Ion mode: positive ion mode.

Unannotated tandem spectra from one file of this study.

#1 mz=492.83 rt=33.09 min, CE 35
mz,intensity
344.96,18
356.94,24
358.45,18
365.11,18
366.08,26
371.95,16
383.43,18
388.15,16
403.02,26
405.12,16
417.44,20
418.53,17
420.13,29
421.02,23
424.85,16
426.00,25
426.87,15
428.23,30
429.12,40
432.22,21
433.14,22
434.32,22
435.48,97
436.79,28
448.07,34
449.00,60
449.99,19
450.93,16
464.80,16
474.38,100
475.28,51
476.14,17
480.20,22
481.51,25
484.02,99
492.58,66

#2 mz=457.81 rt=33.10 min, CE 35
mz,intensity
175.10,11
257.16,7
295.24,5
301.27,12
322.22,16
323.22,6
324.63,5
329.11,21
329.94,5
331.13,6
337.19,6
348.83,5
367.36,8
374.80,6
383.12,17
384.04,5
384.92,6
386.03,5
393.22,10
394.20,4
397.24,9
398.20,6
413.42,11
414.39,7
416.99,4
431.74,5
437.58,6
439.29,57
440.18,27
441.51,9
442.59,8
443.66,8
446.21,13
448.43,100
449.42,11
451.78,6

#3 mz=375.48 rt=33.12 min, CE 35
mz,intensity
118.97,19
223.92,19
246.67,26
247.96,100
249.04,68
264.81,25
265.70,17
266.77,20
303.96,27
306.89,32
307.82,19
311.06,26
312.08,16
315.16,18
316.02,22
316.79,17
318.06,17
318.87,35
319.84,21
330.85,68
331.82,75
332.89,23
334.00,17
336.48,21
346.71,20
347.82,16
348.84,33
349.84,35
356.90,49
357.95,28
363.51,16
364.82,22
365.76,28
369.26,24
373.98,16
375.76,65

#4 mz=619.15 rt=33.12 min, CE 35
mz,intensity
431.79,15
469.42,17
490.67,28
492.07,60
493.22,17
501.20,14
509.65,20
510.57,15
525.54,26
533.38,16
541.42,16
542.07,13
545.74,28
546.59,14
549.57,16
555.68,26
558.29,21
559.09,45
561.20,20
562.18,14
562.88,17
574.14,15
575.15,72
575.97,24
577.06,37
577.92,20
598.90,19
600.42,68
601.28,79
602.12,18
604.05,32
606.95,100
609.30,49
610.15,77
610.87,18
619.41,22

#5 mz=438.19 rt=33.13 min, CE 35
mz,intensity
173.12,43
201.09,42
292.10,10
294.31,11
310.97,12
317.96,10
327.54,11
328.65,25
329.36,25
345.11,14
346.16,14
348.22,23
349.26,18
357.42,10
364.00,26
364.96,12
365.86,14
366.79,15
370.41,28
373.88,17
374.77,11
377.92,16
379.57,14
381.76,10
393.02,20
393.95,30
394.90,27
409.75,16
410.87,9
420.12,91
421.25,24
422.12,9
423.16,25
425.78,13
428.99,100
430.15,13

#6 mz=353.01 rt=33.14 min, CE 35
mz,intensity
219.03,25
224.95,25
225.88,28
236.89,22
242.96,16
244.82,15
247.97,23
249.07,53
262.08,24
263.08,58
265.05,16
266.05,18
274.00,19
275.10,45
280.79,20
282.90,17
288.95,19
291.09,31
294.71,16
296.57,19
298.77,17
308.09,24
308.79,100
309.84,31
312.00,20
325.00,32
326.79,56
327.85,20
329.78,43
335.18,77
337.86,16
342.11,18
342.98,49
344.16,59
347.52,27
352.91,60

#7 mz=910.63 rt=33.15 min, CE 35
mz,intensity
818.06,100
892.26,4

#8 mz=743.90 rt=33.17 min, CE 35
mz,intensity
240.24,17
258.22,63
259.06,5
275.33,31
288.30,5
353.44,14
369.24,13
387.27,100
388.45,19
454.24,11
472.10,7
482.25,29
483.42,6
489.53,6
500.31,55
501.41,12
553.41,5
554.47,9
571.45,13
581.41,28
582.48,7
599.42,59
600.46,14
627.69,5
650.53,12
668.59,18
669.60,5
670.85,8
685.01,16
724.45,9
725.45,13
726.22,28
728.45,59
729.27,15
731.91,23
733.83,5

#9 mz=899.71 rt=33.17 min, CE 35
mz,intensity
329.20,12
611.21,7
657.41,8
674.16,13
684.86,6
732.33,9
749.17,9
751.08,17
752.51,6
772.69,13
774.59,12
778.02,9
782.73,8
789.87,11
809.89,9
813.41,8
815.03,8
817.91,41
818.69,100
825.12,9
827.60,19
828.68,12
831.70,9
832.67,11
834.71,7
836.43,23
838.01,65
841.56,22
855.41,7
858.86,6
879.18,12
880.88,33
881.57,41
882.58,15
883.84,13
889.82,16

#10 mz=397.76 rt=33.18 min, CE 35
mz,intensity
230.87,13
252.21,9
270.27,14
287.76,10
317.79,12
325.23,11
326.09,15
327.12,11
328.99,12
329.93,9
333.49,20
334.17,10
335.09,19
337.09,100
338.11,11
338.98,13
340.97,13
352.16,25
352.83,33
353.83,33
354.85,37
357.07,9
369.08,11
370.10,13
370.80,14
372.87,11
374.70,10
379.02,35
380.06,56
381.16,15
382.94,18
386.26,12
387.53,12
388.57,37
394.99,15
397.98,26

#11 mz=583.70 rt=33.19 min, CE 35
mz,intensity
338.20,10
439.37,13
442.75,12
458.41,19
462.16,10
468.18,10
469.15,14
476.69,18
494.12,15
495.06,9
503.95,30
505.02,19
510.12,12
510.81,22
511.95,21
518.70,11
519.42,11
520.08,11
521.97,11
523.10,10
539.00,11
539.92,30
542.16,18
543.01,14
555.95,14
564.13,12
565.34,32
566.14,22
567.54,22
568.67,17
571.23,100
572.02,33
574.13,47
574.92,30
575.56,42
577.29,13

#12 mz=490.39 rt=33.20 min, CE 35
mz,intensity
304.96,34
322.87,31
340.24,42
340.90,27
343.24,22
349.46,100
362.71,42
364.03,20
376.84,17
380.26,24
384.77,27
399.75,19
416.03,22
417.04,26
417.81,31
418.89,25
421.00,21
423.26,24
425.84,18
430.64,17
432.46,19
433.61,22
445.17,22
445.98,21
446.95,45
447.92,25
449.89,19
471.17,29
472.20,76
473.27,30
475.56,30
478.36,36
479.80,17
480.64,49
481.65,69
490.72,32

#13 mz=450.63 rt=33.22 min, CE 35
mz,intensity
247.16,13
263.19,5
270.69,4
275.01,17
304.68,5
312.32,24
313.62,4
318.50,74
321.92,8
322.97,23
329.29,9
339.22,10
344.65,9
356.59,21
362.27,41
363.85,100
371.15,14
371.88,4
378.28,12
393.70,11
405.70,39
408.05,6
410.54,37
419.29,8
419.96,4
428.36,11
431.94,5
433.10,5
440.15,4
441.19,16
443.49,5

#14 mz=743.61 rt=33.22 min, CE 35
mz,intensity
223.08,7
240.08,19
258.14,63
259.18,6
275.39,25
353.48,18
369.36,17
387.33,100
388.30,14
454.44,13
468.49,6
482.24,35
489.39,7
500.36,49
501.39,7
554.54,5
563.41,7
571.29,10
581.30,35
582.50,7
584.23,7
598.14,9
599.42,57
600.48,13
650.37,8
668.50,15
671.40,9
685.20,21
722.43,8
724.78,17
726.06,42
728.37,57
729.04,29
730.86,6
731.78,30
733.84,10

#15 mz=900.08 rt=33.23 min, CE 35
mz,intensity
516.25,7
643.36,6
672.06,5
694.22,6
737.16,8
740.67,12
749.48,6
761.37,7
767.66,7
771.95,6
772.79,13
774.54,6
781.43,6
782.74,5
807.15,6
808.06,5
810.07,11
813.16,8
814.95,20
818.23,15
819.03,47
826.06,17
828.02,14
831.50,9
833.75,6
835.53,8
837.49,8
838.15,100
839.87,7
841.74,15
855.88,6
868.66,5
881.83,77
883.06,12
884.65,7
891.42,14

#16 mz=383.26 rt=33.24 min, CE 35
mz,intensity
124.77,27
202.92,23
214.91,15
232.98,100
247.06,20
249.11,47
256.95,18
259.03,19
262.93,13
264.65,15
275.07,97
277.04,73
292.89,32
294.90,14
309.96,19
310.90,14
318.81,14
324.95,14
325.92,23
326.90,23
327.93,16
337.40,16
338.84,15
339.93,30
341.11,15
343.82,13
354.79,58
357.80,13
365.16,44
366.24,14
367.81,15
369.20,16
371.32,14
373.86,19
374.62,17
383.58,21

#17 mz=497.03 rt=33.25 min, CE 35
mz,intensity
311.78,27
316.98,17
351.95,19
362.05,21
363.06,19
368.92,41
369.93,19
376.82,27
386.35,26
406.88,68
407.92,30
410.34,21
421.00,30
422.79,30
423.91,45
424.86,45
433.31,48
434.89,19
436.02,41
437.04,60
439.34,38
452.07,18
453.14,51
455.07,18
455.91,38
457.16,18
476.74,22
478.74,98
479.52,66
481.45,33
482.20,18
484.51,35
486.24,26
487.61,100
488.38,70
497.33,28

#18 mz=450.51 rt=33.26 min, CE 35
mz,intensity
247.18,15
250.17,7
270.06,5
275.12,20
304.80,6
312.17,29
313.50,7
318.33,71
322.13,43
323.04,82
328.46,7
329.16,12
330.22,7
338.87,7
339.52,8
344.64,10
356.72,29
359.93,7
362.23,51
363.86,100
371.16,29
376.10,9
377.50,6
378.40,9
385.81,7
390.90,5
393.48,11
405.65,49
410.61,50
419.39,15
428.35,19
432.13,17
433.11,15
438.28,5
441.02,77
443.03,6

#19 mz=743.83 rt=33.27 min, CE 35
mz,intensity
223.05,6
240.16,13
258.08,63
259.27,6
275.36,24
353.31,14
369.31,14
387.33,100
388.30,17
413.45,8
454.51,13
472.36,8
482.29,29
483.32,5
489.46,6
500.33,60
501.38,12
554.46,7
563.31,6
571.40,9
581.36,34
582.46,8
599.50,54
600.55,14
650.47,14
668.52,14
669.59,5
671.21,11
685.16,28
697.77,5
724.69,6
725.73,27
726.48,15
728.57,76
729.54,6
731.73,36

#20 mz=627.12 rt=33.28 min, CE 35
mz,intensity
432.73,12
465.80,12
477.84,15
480.89,14
499.12,12
499.97,21
518.63,19
536.98,22
538.87,15
540.45,17
552.04,15
552.88,21
553.95,25
554.70,21
558.99,24
559.78,13
560.62,18
561.24,13
563.39,26
564.32,15
566.85,30
568.52,11
582.80,21
583.91,19
584.73,11
585.95,13
600.01,16
601.09,15
607.20,25
609.03,100
609.88,36
615.68,28
617.47,54
618.56,87
622.95,11
626.88,20

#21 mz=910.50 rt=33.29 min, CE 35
mz,intensity
818.07,100
892.19,10

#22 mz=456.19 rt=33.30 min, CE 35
mz,intensity
269.93,17
270.88,20
306.90,14
322.08,16
339.98,20
343.21,19
346.81,20
363.51,18
365.59,15
367.81,18
374.95,14
381.98,14
387.88,24
389.25,18
391.99,18
392.78,35
393.89,20
397.10,15
398.63,33
399.58,26
400.62,13
411.12,29
411.76,32
412.59,23
427.81,14
435.68,27
436.35,21
437.39,42
438.14,54
439.31,32
440.77,23
441.76,17
443.83,25
446.33,16
447.14,100
448.09,52

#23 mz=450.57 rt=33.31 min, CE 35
mz,intensity
247.16,6
250.14,7
265.11,7
275.15,6
312.29,12
313.45,7
318.26,39
322.00,42
323.01,100
328.12,9
328.98,5
330.90,5
339.37,6
344.67,13
356.62,13
360.13,5
362.19,18
363.82,46
364.79,5
371.09,22
378.38,9
390.35,5
391.10,5
392.45,4
394.18,5
405.67,23
406.72,5
410.72,14
419.33,7
432.15,18
433.24,13
434.62,10
435.67,7
437.99,4
441.07,65
441.88,5

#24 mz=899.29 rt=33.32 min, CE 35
mz,intensity
603.17,3
740.63,5
752.32,4
771.73,13
774.20,4
777.12,5
786.13,7
789.79,5
806.47,4
809.88,12
815.47,3
817.37,7
818.39,100
819.12,10
823.57,8
824.49,3
826.28,9
827.02,13
828.49,3
832.01,10
832.77,5
834.64,8
835.73,3
837.16,9
841.26,4
841.98,4
854.68,6
880.88,34
881.70,20
882.89,3
885.28,4
890.34,4

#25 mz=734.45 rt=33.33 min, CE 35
mz,intensity
258.08,13
387.23,40
482.31,16
500.44,25
569.37,12
584.14,19
598.85,13
599.55,43
605.39,12
606.76,25
607.76,13
621.42,10
642.00,14
648.30,11
649.93,12
659.97,14
661.17,13
662.28,17
663.38,15
665.78,12
668.01,14
669.91,21
670.86,26
674.35,31
689.24,12
689.93,36
692.50,11
714.24,27
715.87,100
716.69,28
717.94,15
718.93,17
721.93,81
723.71,17
724.84,80
725.83,10

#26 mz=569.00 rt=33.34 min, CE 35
mz,intensity
381.58,6
423.12,6
424.20,4
445.41,5
453.14,3
453.94,17
481.25,4
482.23,4
485.44,3
488.11,4
489.10,4
492.61,4
494.08,4
496.11,6
497.09,8
498.05,4
501.24,3
502.58,16
504.92,6
505.69,4
506.46,6
507.50,7
508.84,8
509.87,4
510.63,4
511.45,16
523.88,4
524.95,15
527.29,8
528.08,16
550.66,25
551.32,22
551.99,8
556.83,5
559.26,9
560.06,100

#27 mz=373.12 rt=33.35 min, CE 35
mz,intensity
187.87,25
242.98,27
244.94,17
245.92,65
246.92,100
262.94,21
264.76,18
299.34,60
300.90,34
301.83,17
303.29,19
306.89,21
312.92,28
314.89,38
315.92,43
316.99,26
318.93,18
327.65,28
328.27,16
328.99,74
329.99,42
331.15,16
333.27,33
336.97,16
344.93,42
346.86,29
355.02,72
356.03,21
358.17,20
361.07,16
362.59,57
363.84,42
364.65,21
367.73,16
369.73,16
372.93,94

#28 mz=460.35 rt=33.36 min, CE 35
mz,intensity
274.90,20
292.90,21
311.39,15
332.87,20
339.68,16
340.90,19
345.14,24
350.43,21
351.33,15
355.08,20
385.63,26
386.61,31
387.90,30
392.57,45
393.45,31
396.02,29
401.86,21
403.02,22
404.98,22
410.02,16
415.66,59
417.15,26
419.17,19
431.88,20
432.86,16
434.57,17
442.03,82
443.10,62
445.36,49
446.22,20
448.26,28
450.09,27
451.12,100
451.88,31
454.37,21
460.14,20

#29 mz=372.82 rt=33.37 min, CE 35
mz,intensity
242.86,19
245.00,33
245.91,66
254.31,24
267.05,18
281.22,22
286.14,22
298.94,37
300.91,66
302.03,18
305.19,39
307.15,21
309.09,36
310.26,28
313.85,20
315.05,20
316.76,47
327.37,21
328.26,28
329.01,63
329.76,25
331.94,19
333.71,19
334.96,23
344.72,26
346.95,42
347.96,25
352.90,21
354.08,64
355.04,100
357.17,35
358.90,21
361.49,27
362.79,49
363.76,58
372.91,95

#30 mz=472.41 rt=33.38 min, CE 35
mz,intensity
286.97,21
288.11,14
322.12,21
336.92,35
338.22,12
345.03,25
345.99,12
362.04,15
364.39,14
380.12,18
382.43,87
397.30,24
399.23,25
401.13,12
407.71,31
409.16,17
410.50,19
411.52,26
412.95,20
414.88,20
416.03,14
416.98,17
427.15,21
428.08,20
428.97,35
446.83,14
451.81,40
453.26,18
454.11,68
455.23,80
457.03,21
460.02,100
461.02,39
462.64,64
463.44,98
464.51,17

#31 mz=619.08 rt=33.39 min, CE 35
mz,intensity
429.16,19
471.72,17
481.22,35
491.74,41
492.81,19
503.73,29
509.19,26
527.24,28
532.73,17
537.48,19
540.96,18
542.62,27
544.83,27
549.53,56
551.15,25
554.28,39
555.26,27
557.17,44
558.09,18
563.43,31
574.31,36
575.17,20
576.01,31
577.33,24
578.37,42
580.60,19
595.03,25
599.09,19
600.79,100
601.67,68
603.48,23
606.82,54
607.68,57
609.02,47
609.99,63
610.89,21

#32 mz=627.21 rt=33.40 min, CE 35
mz,intensity
480.54,16
491.04,22
493.18,25
496.80,20
500.14,15
518.15,25
536.18,18
536.95,23
540.96,17
549.78,19
552.53,18
553.46,44
554.57,36
555.60,17
559.11,30
562.88,35
563.98,17
565.57,16
566.80,21
569.22,17
573.57,23
582.81,56
584.08,24
585.77,26
586.85,18
587.83,24
601.65,22
607.16,27
608.57,96
610.21,41
613.37,17
614.70,25
615.41,22
617.39,24
618.21,100
619.07,23

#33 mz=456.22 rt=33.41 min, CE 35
mz,intensity
288.77,12
294.33,13
309.17,20
321.79,14
329.04,23
363.35,25
364.05,12
365.94,15
371.19,12
379.01,16
383.76,11
385.50,12
386.70,17
387.49,12
388.52,18
390.32,13
392.21,26
392.95,24
395.85,14
397.93,12
411.25,25
411.98,20
412.88,13
413.76,20
415.03,26
430.88,18
431.90,12
437.22,11
438.07,74
438.98,26
440.97,12
441.82,26
444.17,27
446.96,100
447.84,49
455.84,31

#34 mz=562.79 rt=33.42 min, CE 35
mz,intensity
414.12,3
415.34,3
438.09,3
446.78,6
447.52,11
472.15,5
472.87,6
487.84,3
489.35,4
495.95,12
498.15,19
498.95,3
503.03,3
504.68,32
505.51,7
520.52,10
521.46,31
544.36,11
545.09,25
553.27,100
553.95,82
554.60,8

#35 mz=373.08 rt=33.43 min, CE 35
mz,intensity
242.94,23
245.12,31
246.04,42
246.96,63
260.36,12
262.81,12
278.75,13
285.89,19
288.98,13
299.07,20
300.95,16
301.85,13
302.87,15
313.09,14
314.91,22
315.86,20
316.95,29
317.83,26
328.15,25
328.93,31
329.74,48
330.86,14
334.73,31
343.85,13
344.79,26
345.89,13
346.74,16
347.95,17
354.24,16
355.03,85
356.10,16
357.94,14
362.59,35
364.09,28
364.96,17
372.70,100

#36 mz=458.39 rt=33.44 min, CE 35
mz,intensity
322.25,11
323.19,11
330.18,6
339.75,8
348.74,9
367.81,7
382.05,7
384.06,8
385.14,13
386.63,6
387.71,7
390.76,10
393.98,12
395.23,8
398.18,7
399.06,8
401.01,9
403.04,11
413.21,9
414.08,20
415.15,13
416.04,6
429.70,12
430.85,9
438.74,7
440.15,36
441.11,15
442.97,11
443.82,9
446.43,17
447.81,10
448.91,100
449.89,22
450.81,8
452.51,7
458.02,22

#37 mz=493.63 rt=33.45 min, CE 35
mz,intensity
359.11,25
365.94,16
367.05,20
373.27,35
375.03,16
377.00,16
400.98,17
403.92,16
418.81,24
420.11,38
420.98,30
421.87,27
422.98,21
423.79,21
427.03,24
429.02,26
429.68,21
431.60,16
432.99,22
434.80,40
436.17,96
448.15,24
449.01,35
450.06,38
451.14,19
465.97,15
473.02,16
475.41,80
476.18,62
477.06,18
481.40,25
482.79,24
483.89,32
484.55,100
485.39,40
493.95,31

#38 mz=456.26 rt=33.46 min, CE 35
mz,intensity
269.73,16
270.83,14
326.31,13
346.67,15
363.66,34
365.65,22
369.07,14
375.15,18
380.96,19
383.73,22
384.75,19
387.83,14
392.20,20
392.96,43
397.11,23
397.93,15
398.96,17
399.78,16
411.07,22
411.95,55
412.87,30
414.56,22
415.17,18
429.63,30
436.02,20
437.95,100
438.57,18
439.23,46
440.40,18
441.41,25
442.65,15
444.05,57
446.07,19
446.68,41
447.53,71
450.11,16

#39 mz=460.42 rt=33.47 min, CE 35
mz,intensity
274.95,19
333.03,26
333.93,15
337.46,17
345.33,40
355.15,27
367.10,25
370.92,19
386.93,22
388.08,16
392.28,17
393.09,47
393.97,20
396.06,38
397.09,19
399.84,16
401.10,19
403.96,31
404.92,25
415.16,23
415.98,34
416.85,38
418.94,16
431.92,26
433.00,28
441.94,57
442.71,20
443.32,33
444.62,24
445.48,43
447.95,26
448.87,49
451.09,100
451.83,23
454.18,23
460.80,39

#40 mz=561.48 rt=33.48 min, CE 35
mz,intensity
414.40,6
446.31,13
471.96,9
495.02,13
497.40,18
502.91,4
503.82,25
504.45,5
520.52,40
543.31,9
544.03,11
552.51,100
553.40,3
